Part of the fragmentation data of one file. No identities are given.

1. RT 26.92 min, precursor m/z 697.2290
> 697.2271;100
> 163.0400;20
> 551.1919;6
> 653.2382;3
> 552.1941;2
> 654.2394;1
> 323.0956;1
> 178.0301;1
